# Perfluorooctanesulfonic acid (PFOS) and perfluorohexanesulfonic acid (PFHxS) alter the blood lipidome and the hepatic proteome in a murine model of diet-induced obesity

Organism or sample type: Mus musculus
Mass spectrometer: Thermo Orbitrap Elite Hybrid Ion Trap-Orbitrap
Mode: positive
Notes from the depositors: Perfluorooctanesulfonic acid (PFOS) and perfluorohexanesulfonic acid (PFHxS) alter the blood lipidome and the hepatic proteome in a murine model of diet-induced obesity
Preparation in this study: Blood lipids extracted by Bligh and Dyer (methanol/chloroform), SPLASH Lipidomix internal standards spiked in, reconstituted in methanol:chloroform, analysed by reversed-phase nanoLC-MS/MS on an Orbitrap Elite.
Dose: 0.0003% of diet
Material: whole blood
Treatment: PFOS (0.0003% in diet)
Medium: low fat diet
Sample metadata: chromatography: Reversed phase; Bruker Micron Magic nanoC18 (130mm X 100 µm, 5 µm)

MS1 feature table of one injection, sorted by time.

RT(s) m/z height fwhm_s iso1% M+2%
3185 500.933 2.3e3 73 - -
3185 800.159 1.5e3 109 - -
3185 984.255 1.3e3 70 - -
3185 816.574 1.2e3 32 - -
3185 559.303 1.2e3 90 - -
3185 433.065 1.1e3 55 - -
3185 559.131 9.6e2 60 - -
3185 764.435 9.2e2 53 - -
3185 818.256 8.2e2 47 - -
3190 610.371 2.7e3 65 41 -
3190 812.615 2.3e3 32 - -
3190 652.381 1.9e3 107 - -
3190 908.238 1.4e3 64 87 74
3190 522.118 1.4e3 65 - -
3190 622.371 1.3e3 125 - -
3190 792.244 1.2e3 101 - -
3190 803.159 1.0e3 69 - -
3190 874.201 9.8e2 65 - -
3190 1259.327 8.4e2 29 - -
3194 859.529 2.5e3 81 - -
3194 454.901 2.5e3 56 - -
3194 530.137 2.3e3 58 - -
3194 838.196 1.9e3 73 - -
3194 837.548 1.8e3 87 61 -
3194 1150.324 1.5e3 49 - -
3194 929.266 1.5e3 49 - -
3194 728.373 1.5e3 49 - -
3194 863.564 1.2e3 60 - -
3194 654.398 1.2e3 68 - -
3194 803.242 1.1e3 71 - -
3194 766.450 1.0e3 65 - -
3194 967.249 9.2e2 41 - -
3194 842.154 8.1e2 27 - -
3197 601.089 1.7e3 33 - -
3197 1223.343 1.3e3 120 - -
3197 1295.364 1.2e3 62 85 75
3197 595.881 1.0e3 73 - -
3197 751.195 9.6e2 26 - -
3197 538.230 8.4e2 60 - -
3197 596.223 8.1e2 15 - -
3197 1116.285 7.8e2 20 - -
3199 449.149 9.9e3 26 21 -
3199 472.134 1.9e3 24 - -
3199 1002.286 1.3e3 46 - -
3199 391.284 1.2e3 65 - -
3199 894.229 1.0e3 37 - -
3199 1003.244 1.0e3 53 - -
3199 800.182 9.2e2 40 - -
3199 639.072 8.9e2 35 - -
3199 826.595 8.3e2 30 - -
3203 851.251 9.6e3 102 - -
3203 762.590 1.9e3 23 - -
3203 1220.344 1.6e3 100 - -
3203 724.440 1.2e3 99 - -
3203 669.155 1.1e3 59 - -
3203 815.691 9.0e2 35 - -
3203 822.564 8.9e2 60 - -
3203 1057.276 8.5e2 57 - -
3206 496.340 1.7e4 78 - -
3206 702.213 3.7e3 83 55 -
3206 518.322 2.5e3 55 - -
3206 1222.343 1.8e3 106 - -
3206 648.279 9.5e2 48 - -
3206 619.152 9.2e2 9 - -
3206 705.211 8.0e2 40 - -
3206 449.096 7.7e2 20 - -
3208 854.246 2.1e3 65 38 -
3208 760.201 1.8e3 107 75 -
3208 689.180 1.1e3 57 - -
3208 563.165 1.1e3 54 - -
3208 583.324 9.5e2 69 - -
3208 708.408 8.8e2 29 - -
3208 869.610 7.8e2 43 - -
3211 546.283 2.1e3 58 - -
3211 780.465 1.6e3 65 - -
3212 613.201 8.6e2 56 - -
3212 653.143 8.2e2 22 - -
3215 612.163 1.0e3 59 - -
3216 596.356 1.2e3 85 - -
3216 839.197 1.0e3 53 - -
3216 722.424 9.9e2 71 - -
3216 710.424 9.4e2 24 - -
3216 902.539 8.1e2 44 - -
3218 497.343 4.6e3 76 16 -
3218 612.200 1.8e3 59 - -
3218 704.210 1.7e3 76 - -
3218 628.195 1.1e3 68 - -
3219 636.387 2.6e3 93 38 -
3219 668.413 1.3e3 55 - -
3219 598.184 9.8e2 54 - -
3219 398.762 7.7e2 22 - -
3221 806.206 1.8e3 49 - -
3221 811.161 1.2e3 50 - -
3221 1188.307 1.1e3 7 - -
3227 358.071 8.1e2 38 - -
3227 694.429 7.6e2 80 - -
3231 428.891 2.7e3 25 - -
3234 430.888 5.7e3 19 - -
3234 432.885 4.7e3 21 - -
3234 434.882 2.1e3 21 - -
3234 417.040 8.7e2 29 - -
3244 1112.289 4.2e3 10 - -
3244 1038.270 3.8e3 12 96 57
3244 1114.287 2.8e3 10 - -
3244 1186.308 2.4e3 12 78 48
3244 1185.307 1.9e3 12 - -
3244 792.227 9.5e2 40 71 -
3244 479.332 9.3e2 15 - -
3244 1259.327 9.1e2 12 120 -
3247 1294.364 9.2e2 10 - -
3265 430.888 7.2e3 15 - -
3265 428.891 3.5e3 19 - -
3267 432.885 5.9e3 15 - -
3267 434.882 2.5e3 16 - -
